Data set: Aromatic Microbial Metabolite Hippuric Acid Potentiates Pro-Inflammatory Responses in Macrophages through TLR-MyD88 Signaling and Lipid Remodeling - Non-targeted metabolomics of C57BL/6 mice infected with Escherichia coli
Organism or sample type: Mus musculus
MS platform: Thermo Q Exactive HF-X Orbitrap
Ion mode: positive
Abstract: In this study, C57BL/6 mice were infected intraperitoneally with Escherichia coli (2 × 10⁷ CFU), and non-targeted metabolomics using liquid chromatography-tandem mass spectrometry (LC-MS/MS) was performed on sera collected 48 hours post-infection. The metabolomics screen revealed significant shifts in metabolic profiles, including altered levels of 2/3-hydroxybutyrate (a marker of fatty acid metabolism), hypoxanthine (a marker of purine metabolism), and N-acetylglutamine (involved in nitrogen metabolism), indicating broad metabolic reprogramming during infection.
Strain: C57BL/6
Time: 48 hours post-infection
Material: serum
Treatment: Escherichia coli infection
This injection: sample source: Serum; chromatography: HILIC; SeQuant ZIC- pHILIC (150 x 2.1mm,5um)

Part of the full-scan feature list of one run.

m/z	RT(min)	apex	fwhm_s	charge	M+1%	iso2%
454.2924	1.45	2.1e7	17	1	23	3
325.1402	1.45	1.7e7	13	1	15	-
159.0770	1.45	1.4e7	16	1	5	-
381.2029	1.45	7.0e6	12	1	21	-
243.1837	1.51	1.6e7	17	2	28	-
316.2126	1.52	1.2e7	19	1	14	-
123.0809	1.52	7.7e6	20	-	-	-
526.2941	1.69	2.5e7	17	1	27	5
57.8146	1.71	8.7e6	8	-	-	-
55.1479	1.71	7.5e6	7	-	-	-
502.2941	1.71	7.4e6	16	1	31	5
426.3587	1.77	1.6e7	17	1	26	4
568.3412	1.78	9.3e7	19	1	34	5
55.1480	1.78	1.8e7	8	-	-	-
546.3568	1.78	9.4e6	22	1	35	6
58.2625	1.78	8.7e6	21	-	-	-
524.3723	1.80	3.4e8	20	1	30	5
522.3569	1.80	1.6e8	20	1	32	-
544.3412	1.80	9.7e7	19	1	29	4
542.3255	1.80	1.7e7	19	1	29	-
302.1969	1.80	1.4e7	13	1	17	-
400.3431	1.80	1.1e7	19	1	21	-
57.8147	1.80	1.1e7	12	-	-	-
510.3570	1.80	1.0e7	19	1	30	7
520.3413	1.82	4.3e8	18	1	29	-
57.8150	1.82	9.7e6	18	-	-	-
184.0739	1.86	1.1e7	20	-	-	-
496.3410	1.88	9.1e8	16	1	26	4
55.1481	1.88	2.2e7	10	-	-	-
124.0835	1.88	8.3e6	10	-	-	-
124.0849	1.88	7.7e6	16	-	-	-
494.3257	1.90	2.4e7	12	1	21	27
55.1483	1.90	1.9e7	11	-	-	-
518.3253	1.90	7.3e6	19	-	-	-
55.1484	1.91	1.6e7	6	-	-	-
216.1965	1.91	8.3e6	11	1	17	-
370.2960	1.91	7.0e6	10	1	22	-
174.1494	1.95	9.2e6	18	1	10	-
192.1600	1.97	8.3e7	6	1	9	-
195.1233	1.97	1.5e7	7	1	8	-
151.0970	1.99	3.4e7	4	1	5	-
186.0863	1.99	2.7e7	3	-	-	-
168.1236	1.99	2.6e7	4	1	5	-
194.0819	1.99	1.8e7	4	1	9	5
111.0540	1.99	1.7e7	3	-	-	-
198.0532	1.99	8.2e6	4	-	-	-
104.0709	2.01	2.1e7	3	-	-	-
194.0849	2.01	1.9e7	3	1	7	5
141.1139	2.01	9.5e6	4	-	-	-
171.1133	2.03	1.8e7	11	1	9	-
190.1080	2.03	1.2e7	4	1	10	-
118.0866	2.03	7.1e6	10	-	-	-
104.0709	2.05	2.6e7	7	1	5	-
212.0957	2.06	1.3e8	9	1	0	5
194.0851	2.06	1.9e7	11	1	7	4
213.0990	2.06	9.0e6	13	1	10	6
104.0709	2.16	1.9e7	8	-	-	-
192.1601	2.23	1.3e7	8	-	-	-
104.0710	2.31	8.9e6	10	-	-	-
123.0557	2.33	1.0e7	6	-	-	-
123.0557	2.38	1.1e7	4	-	-	-
192.1601	2.40	1.6e7	22	-	-	-
151.0970	2.44	7.5e6	8	-	-	-
149.0238	2.47	8.3e6	10	-	-	-
123.0556	2.55	1.9e7	9	-	-	-
168.1235	2.59	8.3e6	9	-	-	-
135.1019	2.59	7.2e6	18	-	-	-
123.0556	2.62	5.1e7	9	-	-	-
151.0970	2.66	1.2e7	8	-	-	-
192.1601	2.68	1.2e7	24	-	-	-
195.1233	2.68	1.0e7	29	1	8	-
123.0557	2.70	1.2e8	8	1	12	-
186.0862	2.70	3.7e7	6	1	3	12
111.0540	2.70	2.4e7	6	-	-	-
168.1236	2.70	7.8e6	91	1	6	-
202.1807	2.72	6.0e8	4	1	12	1
146.0816	2.72	1.2e7	4	-	-	-
102.0917	2.72	9.9e6	8	1	5	-
251.1033	2.72	8.6e6	4	1	11	-
127.0394	2.72	8.5e6	4	-	-	-
266.1522	2.74	4.9e7	4	1	10	1
153.0663	2.74	2.8e7	6	1	8	-
247.1084	2.74	1.6e7	4	1	14	-
274.1841	2.74	8.7e6	4	-	-	-
144.0660	2.75	1.0e7	6	1	8	-
127.0506	2.77	2.1e7	6	1	4	-
134.0605	2.79	1.7e7	9	1	8	-
151.0970	2.85	9.0e6	18	-	-	-
149.0238	2.85	8.4e6	17	-	-	-
118.0866	2.85	6.8e6	47	-	-	-
260.1863	2.89	1.2e7	10	1	12	-
135.1020	2.90	6.9e6	11	-	-	-
123.0557	2.92	2.2e7	6	-	-	-
212.0957	2.98	4.1e7	16	-	-	-
212.0958	3.11	4.8e7	8	-	-	-
151.0970	3.11	8.2e6	7	-	-	-
246.1706	3.11	8.1e6	6	-	-	-
135.1020	3.11	8.0e6	11	-	-	-
149.0238	3.15	7.9e6	74	-	-	-
104.0709	3.18	1.2e7	15	-	-	-
123.0557	3.20	1.3e7	37	-	-	-
118.0866	3.20	8.5e6	19	1	5	-
135.1020	3.20	7.4e6	11	-	-	-
212.0958	3.22	5.5e7	7	-	-	-
246.1707	3.22	1.3e7	7	1	12	-
151.0970	3.22	8.7e6	6	-	-	-
221.1220	3.22	7.6e6	6	-	-	-
171.1497	3.26	6.9e6	8	-	-	-
194.0852	3.33	8.8e6	65	-	-	-
220.1186	3.35	1.2e8	27	1	10	1
212.0958	3.35	6.4e7	8	1	7	4
104.0710	3.35	1.5e7	13	-	-	-
202.1807	3.43	2.3e7	9	-	-	-
212.0957	3.45	5.7e7	9	-	-	-
104.0709	3.45	1.5e7	6	-	-	-
171.1497	3.45	1.3e7	15	1	8	-
232.1549	3.50	1.6e7	6	-	-	-
212.0957	3.58	4.9e7	11	-	-	-
135.1020	3.63	7.5e6	25	-	-	-
232.1550	3.69	5.4e7	10	-	-	-
232.1550	3.74	6.3e7	16	1	12	1
202.1808	3.74	1.8e7	17	-	-	-
104.0709	3.76	1.5e7	19	-	-	-
151.0970	3.76	8.5e6	64	-	-	-
233.1583	3.80	6.9e6	4	1	5	-
132.0660	3.88	1.0e7	15	1	5	-
114.0666	3.93	1.9e7	4	-	-	-
104.0710	3.93	1.5e7	8	-	-	-
194.0852	3.97	7.1e6	36	-	-	-
212.0957	4.04	5.4e7	28	-	-	-
104.0710	4.04	1.5e7	19	-	-	-
114.0666	4.06	1.1e8	6	-	-	-
114.0666	4.12	2.0e8	4	1	5	-
141.0663	4.16	6.9e6	9	1	6	-
114.0666	4.17	2.4e8	4	1	4	-
220.1186	4.21	1.2e7	29	-	-	-
135.1020	4.25	9.2e6	31	-	-	-
212.0957	4.27	4.6e7	18	-	-	-
149.0238	4.27	7.3e6	24	-	-	-
114.0666	4.29	2.9e8	15	1	5	-
137.0813	4.34	1.6e7	6	-	-	-
104.0710	4.34	1.5e7	8	-	-	-
151.0970	4.38	7.9e6	7	-	-	-
254.1412	4.44	8.7e6	15	1	9	-
114.0666	4.45	1.2e8	9	-	-	-
104.0710	4.45	1.6e7	8	-	-	-
154.1079	4.47	1.1e7	11	-	-	-
137.0813	4.51	4.4e7	12	1	5	1
212.0957	4.55	4.0e7	11	-	-	-
104.0710	4.55	1.7e7	7	-	-	-
281.1409	4.55	1.1e7	11	1	10	1
119.0707	4.55	7.8e6	16	1	4	-
135.1020	4.59	8.5e6	26	-	-	-
101.0601	4.60	8.0e6	17	-	-	-
149.0238	4.62	7.3e6	7	-	-	-
218.1393	4.64	4.0e7	16	-	-	-
151.0970	4.64	8.4e6	17	-	-	-
104.0710	4.66	1.8e7	6	1	5	-
121.0724	4.68	2.4e7	3	-	-	-
61.0400	4.70	1.1e8	4	-	-	-
61.0400	4.72	1.2e8	4	1	2	-
104.0709	4.72	1.2e7	8	-	-	-
61.0400	4.75	1.7e8	4	1	1	-
61.0400	4.77	1.9e8	7	1	1	-
61.0400	4.79	2.4e8	4	1	1	-
121.0724	4.79	1.2e8	9	-	-	-
61.0399	4.81	2.4e8	4	1	1	-
61.0400	4.83	2.7e8	3	1	1	-
61.0399	4.88	3.1e8	6	1	1	-
212.0956	4.88	2.2e7	10	-	-	-
85.1325	4.88	1.8e7	7	-	-	-
76.0759	4.88	1.4e7	8	-	-	-
121.0723	4.92	1.4e8	7	1	2	-
85.1324	4.92	1.9e7	6	-	-	-
61.0399	4.94	3.0e8	4	1	1	-
76.0759	4.94	1.7e7	4	-	-	-
166.0867	4.94	1.3e7	6	-	-	-
102.0665	4.94	1.3e7	27	1	3	-
61.0399	4.98	2.6e8	4	1	0	-
85.1324	4.98	2.9e7	4	-	-	-
166.0868	5.00	2.8e7	3	-	-	-
61.0399	5.02	3.0e8	8	1	0	-
121.0724	5.02	1.4e8	9	1	0	-
76.0759	5.03	2.6e7	7	-	-	-
61.0400	5.05	2.5e8	4	1	2	-
135.1020	5.07	7.3e6	6	-	-	-
85.1324	5.09	6.0e7	8	-	-	-
120.0812	5.09	3.3e7	7	-	-	-
121.0724	5.15	7.6e7	4	-	-	-
120.0812	5.17	6.6e7	6	1	8	-
76.0759	5.17	4.1e7	10	-	-	-
166.0867	5.18	1.9e8	7	-	-	-
212.0956	5.18	4.0e7	13	-	-	-
176.1140	5.18	2.3e7	7	-	-	-
85.1324	5.20	8.1e7	9	-	-	-
76.0759	5.20	4.3e7	7	-	-	-
104.0710	5.20	9.6e6	6	-	-	-
195.1233	5.20	7.5e6	20	-	-	-
85.1324	5.22	8.4e7	9	-	-	-
76.0760	5.22	4.8e7	6	-	-	-
